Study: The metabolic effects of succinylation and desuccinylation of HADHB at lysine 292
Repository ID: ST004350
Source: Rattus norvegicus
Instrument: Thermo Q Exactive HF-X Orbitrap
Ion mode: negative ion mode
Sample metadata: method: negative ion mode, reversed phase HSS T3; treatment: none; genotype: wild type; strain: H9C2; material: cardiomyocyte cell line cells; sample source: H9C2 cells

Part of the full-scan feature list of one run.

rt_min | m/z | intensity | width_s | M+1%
6.10 | 203.1283 | 2.2e6 | 5 | -
6.10 | 179.1069 | 9.8e5 | 9 | -
6.10 | 412.2744 | 7.7e5 | 5 | -
6.10 | 145.0860 | 7.0e5 | 10 | -
6.11 | 117.0182 | 5.4e6 | 7 | -
6.11 | 269.1209 | 2.7e6 | 5 | -
6.11 | 211.0353 | 2.0e6 | 8 | -
6.11 | 481.1631 | 1.6e6 | 5 | -
6.11 | 505.2065 | 1.5e6 | 5 | -
6.11 | 283.1104 | 1.2e6 | 7 | -
6.11 | 155.0702 | 1.1e6 | 8 | -
6.11 | 333.1191 | 9.7e5 | 14 | -
6.11 | 232.9749 | 9.5e5 | 18 | -
6.11 | 445.1870 | 9.2e5 | 9 | -
6.12 | 242.1757 | 1.2e6 | 14 | -
6.12 | 297.1706 | 8.4e5 | 7 | -
6.12 | 379.0111 | 8.1e5 | 8 | -
6.12 | 141.0909 | 8.0e5 | 17 | -
6.12 | 112.9981 | 7.1e5 | 17 | -
6.12 | 102.0268 | 6.2e5 | 6 | -
6.14 | 377.0120 | 3.9e6 | 14 | -
6.14 | 201.1485 | 2.5e6 | 12 | -
6.14 | 447.1324 | 2.1e6 | 5 | -
6.14 | 180.0658 | 1.4e6 | 23 | -
6.14 | 331.1215 | 7.0e5 | 7 | -
6.14 | 271.1908 | 6.5e5 | 8 | -
6.15 | 221.1534 | 5.7e6 | 4 | 20
6.15 | 220.1466 | 3.7e6 | 5 | -
6.15 | 329.1525 | 2.5e6 | 4 | -
6.15 | 235.1333 | 1.1e6 | 10 | -
6.15 | 359.0889 | 9.7e5 | 4 | -
6.15 | 199.8043 | 9.3e5 | 15 | -
6.16 | 146.0448 | 1.0e6 | 35 | -
6.16 | 775.5987 | 9.2e5 | 8 | -
6.16 | 122.0316 | 7.9e5 | 12 | -
6.16 | 253.2169 | 7.1e5 | 17 | -
6.16 | 111.0075 | 7.0e5 | 4 | -
6.17 | 283.1907 | 3.7e6 | 25 | -
6.17 | 225.0506 | 1.6e6 | 7 | -
6.17 | 542.2873 | 8.2e5 | 10 | -
6.17 | 462.1832 | 7.2e5 | 4 | -
6.19 | 763.5925 | 4.9e6 | 31 | -
6.19 | 687.5466 | 2.2e6 | 30 | -
6.19 | 789.6173 | 2.2e6 | 11 | -
6.19 | 323.1488 | 1.4e6 | 3 | -
6.19 | 832.6004 | 1.0e6 | 5 | -
6.19 | 283.1544 | 8.1e5 | 12 | -
6.19 | 315.1797 | 7.2e5 | 10 | -
6.19 | 96.9730 | 5.0e5 | 4 | -
6.20 | 298.1655 | 5.7e6 | 4 | -
6.20 | 762.5870 | 5.6e6 | 33 | -
6.20 | 209.1538 | 4.0e6 | 7 | 15
6.20 | 465.1676 | 3.2e6 | 7 | -
6.20 | 176.1435 | 1.8e6 | 4 | -
6.20 | 269.1754 | 1.6e6 | 17 | -
6.20 | 542.2330 | 1.2e6 | 4 | -
6.20 | 226.0250 | 1.1e6 | 7 | -
6.20 | 299.2219 | 8.5e5 | 11 | -
6.20 | 474.6881 | 8.2e5 | 29 | -
6.20 | 301.2013 | 8.1e5 | 8 | -
6.20 | 351.1822 | 7.5e5 | 15 | -
6.20 | 102.0550 | 6.9e5 | 17 | -
6.20 | 270.2072 | 5.3e5 | 4 | -
6.21 | 526.2933 | 2.3e6 | 20 | 37
6.21 | 284.1946 | 1.1e6 | 13 | -
6.21 | 768.5401 | 1.1e6 | 14 | -
6.21 | 205.0711 | 7.2e5 | 3 | -
6.21 | 718.5365 | 6.8e5 | 6 | -
6.21 | 254.1476 | 6.0e5 | 5 | -
6.21 | 184.0603 | 5.7e5 | 5 | -
6.22 | 233.1035 | 3.6e6 | 4 | -
6.22 | 473.2191 | 3.1e6 | 4 | 32
6.22 | 307.1549 | 2.9e6 | 8 | -
6.22 | 293.1237 | 2.1e6 | 4 | -
6.22 | 793.5761 | 1.9e6 | 11 | -
6.22 | 205.1232 | 1.1e6 | 7 | -
6.22 | 738.5361 | 8.7e5 | 12 | -
6.22 | 158.0813 | 8.5e5 | 17 | -
6.22 | 118.9683 | 7.8e5 | 16 | -
6.22 | 159.9384 | 7.5e5 | 7 | -
6.22 | 598.3095 | 6.5e5 | 6 | -
6.22 | 502.2902 | 5.7e5 | 5 | -
6.23 | 267.1594 | 3.2e6 | 10 | -
6.23 | 223.1703 | 1.5e6 | 6 | -
6.23 | 156.9898 | 1.4e6 | 35 | -
6.23 | 219.1387 | 1.3e6 | 5 | -
6.23 | 739.5390 | 1.1e6 | 29 | -
6.23 | 701.5376 | 7.9e5 | 8 | -
6.23 | 122.0236 | 7.7e5 | 15 | -
6.23 | 431.2197 | 7.5e5 | 3 | -
6.23 | 508.3415 | 6.7e5 | 10 | -
6.23 | 96.9638 | 4.8e5 | 4 | -
6.23 | 135.0491 | 4.6e5 | 4 | -
6.25 | 78.9580 | 4.9e6 | 16 | -
6.25 | 791.5625 | 4.2e6 | 32 | -
6.25 | 300.0258 | 3.8e6 | 5 | -
6.25 | 395.2421 | 2.9e6 | 4 | 25
6.25 | 301.0226 | 2.1e6 | 5 | -
6.25 | 868.5985 | 1.9e6 | 7 | -
6.25 | 208.0607 | 1.8e6 | 5 | -
6.25 | 215.1284 | 1.6e6 | 6 | -
6.25 | 131.0703 | 7.5e5 | 16 | -
6.25 | 881.5178 | 7.4e5 | 5 | -
6.25 | 674.5077 | 7.3e5 | 5 | -
6.25 | 128.0283 | 5.9e5 | 8 | -
6.26 | 301.1590 | 6.4e6 | 7 | 17
6.26 | 200.0106 | 6.0e6 | 5 | -
6.26 | 210.0763 | 1.7e6 | 6 | -
6.26 | 202.0083 | 1.7e6 | 5 | -
6.26 | 272.1682 | 1.2e6 | 10 | -
6.26 | 291.1235 | 9.9e5 | 6 | -
6.26 | 310.1471 | 9.0e5 | 5 | -
6.26 | 869.6142 | 8.9e5 | 10 | -
6.26 | 601.3216 | 8.6e5 | 11 | -
6.26 | 144.0658 | 7.6e5 | 15 | -
6.26 | 277.0901 | 7.0e5 | 5 | -
6.26 | 248.5819 | 6.7e5 | 8 | -
6.26 | 151.0391 | 6.2e5 | 7 | -
6.26 | 273.1279 | 5.8e5 | 10 | -
6.27 | 224.1652 | 1.4e6 | 5 | -
6.27 | 253.0746 | 1.2e6 | 4 | -
6.27 | 265.1809 | 6.3e5 | 10 | -
6.27 | 339.2178 | 6.2e5 | 5 | -
6.27 | 115.0582 | 5.5e5 | 9 | -
6.27 | 255.1233 | 5.0e5 | 5 | -
6.29 | 247.1699 | 4.5e6 | 5 | 15
6.29 | 846.6255 | 3.2e6 | 28 | -
6.29 | 789.6100 | 2.2e6 | 21 | -
6.29 | 279.1587 | 1.6e6 | 15 | -
6.29 | 434.2120 | 1.2e6 | 4 | -
6.29 | 688.5454 | 8.7e5 | 15 | -
6.29 | 279.0914 | 7.3e5 | 3 | -
6.29 | 238.0722 | 5.6e5 | 7 | -
6.30 | 309.1702 | 6.4e6 | 7 | 20
6.30 | 223.1329 | 4.4e6 | 6 | 16
6.30 | 373.0434 | 2.8e6 | 16 | 32
6.30 | 394.3041 | 2.0e6 | 5 | -
6.30 | 465.3163 | 1.4e6 | 35 | -
6.30 | 843.5918 | 1.3e6 | 26 | -
6.30 | 762.5145 | 1.2e6 | 4 | -
6.30 | 431.2859 | 1.1e6 | 4 | -
6.30 | 701.5276 | 1.0e6 | 21 | -
6.30 | 779.5675 | 9.5e5 | 14 | -
6.30 | 297.1008 | 8.9e5 | 5 | -
6.30 | 485.6818 | 7.5e5 | 10 | -
6.30 | 357.2650 | 6.8e5 | 7 | -
6.30 | 487.2900 | 5.3e5 | 4 | -
6.31 | 243.1953 | 3.0e6 | 8 | -
6.31 | 343.2123 | 2.3e6 | 10 | -
6.31 | 269.1399 | 1.7e6 | 4 | -
6.31 | 299.1854 | 1.2e6 | 20 | -
6.31 | 736.5256 | 1.2e6 | 8 | -
6.31 | 243.0092 | 9.3e5 | 19 | -
6.31 | 127.0754 | 6.6e5 | 4 | -
6.31 | 255.2166 | 6.5e5 | 5 | -
6.31 | 297.2800 | 5.3e5 | 6 | -
6.31 | 835.5225 | 5.3e5 | 5 | -
6.34 | 724.5280 | 2.9e6 | 9 | -
6.34 | 376.0239 | 9.5e5 | 8 | -
6.34 | 467.0640 | 8.4e5 | 9 | -
6.35 | 844.6077 | 6.0e6 | 29 | 62
6.35 | 840.5767 | 2.9e6 | 32 | 48
6.35 | 429.1912 | 2.0e6 | 7 | -
6.35 | 357.0132 | 2.0e6 | 10 | -
6.35 | 241.0241 | 1.8e6 | 5 | -
6.35 | 764.5983 | 1.4e6 | 17 | -
6.35 | 466.1722 | 1.2e6 | 5 | -
6.35 | 814.5615 | 1.1e6 | 25 | -
6.35 | 109.0647 | 1.1e6 | 4 | -
6.35 | 763.5327 | 5.4e5 | 8 | -
6.36 | 139.0392 | 5.5e6 | 5 | -
6.36 | 424.2474 | 2.6e6 | 6 | 35
6.36 | 205.0475 | 2.1e6 | 5 | -
6.36 | 248.0798 | 1.9e6 | 29 | -
6.36 | 794.5466 | 1.8e6 | 24 | -
6.36 | 759.5621 | 1.5e6 | 26 | -
6.36 | 125.0961 | 9.6e5 | 4 | -
6.36 | 351.2175 | 7.5e5 | 5 | -
6.37 | 464.3131 | 6.5e6 | 35 | -
6.37 | 281.2486 | 2.6e6 | 287 | -
6.37 | 111.0803 | 2.3e6 | 5 | -
6.37 | 219.1022 | 2.2e6 | 6 | -
6.37 | 217.0863 | 2.1e6 | 5 | -
6.37 | 467.1667 | 2.0e6 | 5 | -
6.37 | 201.1486 | 1.9e6 | 10 | -
6.37 | 101.0597 | 1.8e6 | 11 | -
6.37 | 205.1229 | 1.7e6 | 6 | -
6.37 | 826.5979 | 1.4e6 | 12 | -
6.37 | 453.0099 | 1.4e6 | 17 | -
6.37 | 188.9508 | 1.3e6 | 9 | -
6.37 | 867.5942 | 1.2e6 | 26 | -
6.37 | 281.1957 | 9.5e5 | 5 | -
6.37 | 247.1096 | 9.1e5 | 5 | -
6.39 | 271.1911 | 5.6e6 | 5 | -
6.39 | 465.1677 | 5.3e6 | 5 | -
6.39 | 452.2761 | 5.3e6 | 6 | 29
6.39 | 766.5337 | 5.0e6 | 27 | -
6.39 | 220.1626 | 4.4e6 | 5 | -
6.39 | 764.5379 | 4.4e6 | 33 | -
6.39 | 437.3385 | 4.4e6 | 6 | 26
6.39 | 885.5499 | 3.6e6 | 24 | -
6.39 | 217.1431 | 3.2e6 | 6 | -
6.39 | 597.3054 | 2.6e6 | 31 | -
6.39 | 804.5777 | 2.5e6 | 17 | 42
6.39 | 375.0231 | 2.4e6 | 11 | -
6.39 | 737.5371 | 2.3e6 | 35 | -
6.39 | 700.5309 | 2.3e6 | 41 | -
6.39 | 159.1348 | 2.2e6 | 4 | -
6.39 | 777.5619 | 1.9e6 | 19 | -
6.39 | 337.1652 | 1.7e6 | 5 | -
6.39 | 726.5428 | 1.5e6 | 17 | -
6.39 | 310.2823 | 1.2e6 | 33 | -
6.39 | 435.0007 | 1.1e6 | 17 | -
6.39 | 850.5922 | 1.0e6 | 20 | -
6.39 | 170.1255 | 1.0e6 | 10 | -
6.39 | 327.1806 | 9.9e5 | 6 | -
6.39 | 554.3469 | 9.1e5 | 9 | -
6.39 | 550.3128 | 9.0e5 | 6 | -
6.40 | 574.3467 | 6.0e6 | 4 | 36
6.40 | 792.5718 | 5.4e6 | 27 | 45
6.40 | 883.5315 | 5.3e6 | 50 | 73
6.40 | 778.5620 | 2.4e6 | 26 | -
6.40 | 788.5350 | 2.0e6 | 28 | 48
6.40 | 191.0186 | 1.8e6 | 12 | -
6.40 | 225.0071 | 1.8e6 | 8 | -
6.40 | 674.5076 | 1.1e6 | 11 | -
6.40 | 688.5454 | 1.0e6 | 12 | -
6.40 | 218.1018 | 7.1e5 | 7 | -
6.41 | 242.1441 | 5.5e6 | 6 | -
6.41 | 194.0816 | 5.2e6 | 5 | -
6.41 | 179.1073 | 4.0e6 | 4 | -
6.41 | 193.1590 | 3.5e6 | 8 | -
6.41 | 716.5249 | 3.0e6 | 23 | 39
6.41 | 868.6108 | 2.9e6 | 22 | -
6.41 | 193.1230 | 2.8e6 | 9 | -
6.41 | 744.5523 | 2.7e6 | 28 | -
6.41 | 842.5947 | 2.4e6 | 28 | -
6.41 | 762.5145 | 1.8e6 | 12 | -
6.41 | 481.3119 | 1.3e6 | 22 | -
6.41 | 269.2484 | 1.1e6 | 32 | -
6.41 | 281.1398 | 1.0e6 | 5 | -
6.41 | 145.0608 | 8.5e5 | 19 | -
6.41 | 217.1230 | 8.4e5 | 4 | -
6.42 | 359.0481 | 6.2e6 | 6 | -
6.42 | 242.0813 | 5.3e6 | 5 | -
6.42 | 720.4953 | 3.2e6 | 32 | -
6.42 | 215.1643 | 2.9e6 | 10 | -
6.42 | 360.0471 | 2.2e6 | 6 | -
6.42 | 261.1130 | 1.6e6 | 10 | -
6.42 | 283.1545 | 1.5e6 | 7 | -
6.42 | 102.0186 | 1.3e6 | 40 | -
6.42 | 353.2323 | 1.2e6 | 6 | -
6.42 | 367.3582 | 1.2e6 | 16 | -
6.42 | 361.0444 | 1.2e6 | 4 | -
6.42 | 380.2797 | 9.6e5 | 7 | -
6.44 | 774.5437 | 4.4e6 | 31 | -
6.44 | 776.5610 | 3.2e6 | 28 | -
6.44 | 582.3749 | 3.1e6 | 34 | 43
6.44 | 267.1958 | 2.1e6 | 5 | -
6.44 | 765.5404 | 2.1e6 | 28 | -
6.44 | 857.5189 | 2.0e6 | 34 | 59
6.44 | 789.6068 | 1.8e6 | 7 | -
6.44 | 447.0624 | 1.5e6 | 7 | -
6.44 | 768.5400 | 1.3e6 | 10 | -
6.44 | 286.2099 | 1.2e6 | 14 | -
6.44 | 435.2503 | 1.2e6 | 17 | -
6.44 | 89.0266 | 1.0e6 | 4 | -
6.44 | 833.5168 | 9.9e5 | 32 | -
6.44 | 421.3682 | 8.3e5 | 4 | -
6.45 | 480.3102 | 4.2e6 | 31 | -
6.45 | 742.5401 | 3.5e6 | 31 | -
6.45 | 295.1816 | 1.7e6 | 4 | -
6.45 | 824.5734 | 1.6e6 | 20 | -
6.45 | 736.5149 | 1.5e6 | 7 | -
6.45 | 181.1223 | 1.3e6 | 16 | -
6.45 | 859.5304 | 1.2e6 | 20 | -
6.45 | 290.1752 | 1.1e6 | 7 | -
6.45 | 141.0092 | 7.0e5 | 7 | -
6.46 | 178.1233 | 3.8e6 | 5 | -
6.46 | 847.6306 | 1.5e6 | 11 | -
6.46 | 467.3325 | 8.4e5 | 16 | -
6.46 | 128.0399 | 7.7e5 | 10 | -
6.46 | 90.9547 | 6.2e5 | 6 | -
6.47 | 167.0195 | 2.6e6 | 8 | -
6.47 | 146.0362 | 2.4e6 | 4 | -
6.47 | 161.0595 | 2.1e6 | 5 | -
6.47 | 866.5945 | 2.0e6 | 29 | -
6.47 | 119.0385 | 5.8e5 | 10 | -
6.48 | 255.1970 | 5.3e6 | 6 | 18
6.48 | 389.0744 | 3.6e6 | 9 | 36
6.48 | 425.0518 | 2.1e6 | 7 | 35
6.48 | 789.6164 | 1.8e6 | 6 | -
6.48 | 265.1295 | 1.6e6 | 6 | -
6.48 | 832.6004 | 1.4e6 | 5 | -
6.48 | 771.5106 | 1.4e6 | 28 | -
6.48 | 617.2717 | 1.4e6 | 10 | -
6.48 | 263.1301 | 1.2e6 | 22 | -
6.48 | 227.1283 | 1.2e6 | 7 | -
6.48 | 147.0289 | 8.3e5 | 10 | -
6.48 | 327.0987 | 7.1e5 | 5 | -
6.50 | 293.1591 | 3.6e6 | 5 | -
6.50 | 247.2181 | 1.8e6 | 9 | -
6.50 | 743.5387 | 1.6e6 | 29 | -
6.50 | 149.0088 | 1.5e6 | 13 | -
6.50 | 295.2633 | 1.1e6 | 9 | -
6.50 | 329.2325 | 6.8e5 | 7 | -
6.51 | 253.1436 | 3.2e6 | 9 | -
6.51 | 241.1441 | 2.4e6 | 6 | -
6.51 | 466.3287 | 2.4e6 | 28 | -
6.51 | 408.2507 | 1.6e6 | 5 | -
6.51 | 302.2335 | 8.0e5 | 4 | -
6.51 | 508.3414 | 7.1e5 | 8 | -
6.51 | 233.1040 | 6.4e5 | 5 | -
6.51 | 209.1899 | 6.2e5 | 4 | -
6.51 | 196.1413 | 6.1e5 | 5 | -
6.51 | 398.2661 | 5.6e5 | 6 | -
6.52 | 197.0961 | 1.4e6 | 5 | -
6.52 | 253.2171 | 9.2e5 | 10 | -
6.52 | 251.1145 | 7.0e5 | 5 | -
6.52 | 144.0653 | 6.3e5 | 11 | -
6.52 | 158.0812 | 6.2e5 | 7 | -
6.52 | 111.0076 | 5.9e5 | 8 | -
6.54 | 84.0081 | 5.9e6 | 13 | -
6.54 | 235.1691 | 2.4e6 | 6 | -
6.54 | 233.1170 | 2.0e6 | 7 | -
6.54 | 253.1803 | 1.9e6 | 6 | -
6.54 | 528.2823 | 1.9e6 | 7 | -
6.54 | 759.5717 | 1.6e6 | 11 | -
6.54 | 365.2663 | 1.5e6 | 13 | -
6.54 | 315.1744 | 1.4e6 | 5 | -
6.54 | 391.0745 | 8.1e5 | 7 | -
6.54 | 152.0009 | 4.8e5 | 7 | -
6.55 | 478.2936 | 6.0e6 | 9 | 29
6.55 | 263.1644 | 4.8e6 | 5 | -
6.55 | 181.1588 | 1.4e6 | 5 | -
6.55 | 372.2759 | 8.0e5 | 9 | -
6.55 | 869.6004 | 7.3e5 | 7 | -
6.56 | 231.1597 | 5.0e6 | 5 | -
6.56 | 208.0972 | 2.7e6 | 6 | -
6.56 | 325.2007 | 2.4e6 | 5 | -
6.56 | 413.1970 | 2.1e6 | 5 | -
6.56 | 724.5291 | 2.0e6 | 13 | -
6.56 | 219.1387 | 1.3e6 | 5 | -
6.56 | 482.3034 | 9.3e5 | 8 | -
6.56 | 698.5153 | 6.9e5 | 8 | -
6.57 | 207.1387 | 1.9e6 | 9 | -
6.57 | 257.2109 | 1.7e6 | 8 | -
6.57 | 438.2625 | 1.7e6 | 3 | -
6.57 | 299.2220 | 1.0e6 | 4 | -
6.57 | 421.3682 | 7.7e5 | 3 | -
6.57 | 85.0284 | 7.1e5 | 9 | -
6.57 | 183.1019 | 6.5e5 | 5 | -
6.57 | 357.2291 | 6.2e5 | 5 | -
6.57 | 301.0204 | 4.9e5 | 4 | -
6.58 | 432.2915 | 4.2e6 | 3 | -
6.58 | 494.2524 | 2.6e6 | 13 | -
6.58 | 315.2541 | 2.0e6 | 13 | -
6.58 | 225.0506 | 1.5e6 | 5 | -
6.58 | 721.5025 | 1.5e6 | 32 | -
6.58 | 98.8263 | 1.1e6 | 3 | -
6.58 | 325.1316 | 1.0e6 | 3 | -
6.58 | 271.2274 | 9.8e5 | 7 | -
6.58 | 307.1222 | 9.6e5 | 3 | -
6.58 | 435.2860 | 8.7e5 | 6 | -
6.58 | 205.1232 | 7.5e5 | 4 | -
6.58 | 745.5669 | 7.5e5 | 7 | -
6.58 | 114.0187 | 5.9e5 | 8 | -
6.60 | 486.2869 | 5.1e6 | 46 | 21
6.60 | 311.2230 | 3.0e6 | 22 | -
6.60 | 433.2834 | 2.8e6 | 3 | -
6.60 | 540.3294 | 2.7e6 | 8 | 29
6.60 | 454.3254 | 2.6e6 | 5 | -
6.60 | 570.3208 | 2.6e6 | 5 | -
6.60 | 301.1108 | 2.3e6 | 11 | -
6.60 | 697.3573 | 1.0e6 | 18 | -
6.60 | 179.0340 | 9.2e5 | 11 | -
6.60 | 379.3174 | 5.6e5 | 7 | -
6.61 | 183.1382 | 5.5e6 | 11 | -
6.61 | 303.2315 | 2.8e6 | 8 | -
6.61 | 346.2276 | 1.9e6 | 4 | -
6.61 | 477.2787 | 1.5e6 | 10 | -
6.61 | 466.2945 | 1.4e6 | 5 | -
6.61 | 270.2153 | 1.3e6 | 3 | -
6.62 | 285.1160 | 2.2e6 | 13 | -
6.62 | 269.1209 | 1.3e6 | 22 | -
6.62 | 180.9887 | 1.1e6 | 9 | -
6.62 | 333.1196 | 9.3e5 | 11 | -
6.64 | 437.2698 | 4.0e6 | 8 | -
6.64 | 475.3156 | 3.4e6 | 7 | -
6.64 | 437.4118 | 3.3e6 | 4 | -
6.64 | 106.0397 | 3.1e6 | 6 | -
6.64 | 109.3383 | 2.2e6 | 6 | -
6.64 | 626.3433 | 2.1e6 | 7 | -
6.64 | 97.0755 | 2.0e6 | 5 | -
6.64 | 534.3100 | 1.8e6 | 6 | -
6.64 | 939.6357 | 1.7e6 | 5 | -
6.64 | 97.1871 | 1.6e6 | 4 | -
6.64 | 392.3491 | 1.3e6 | 4 | -
6.64 | 97.0788 | 1.1e6 | 4 | -
6.64 | 275.1651 | 1.0e6 | 7 | -
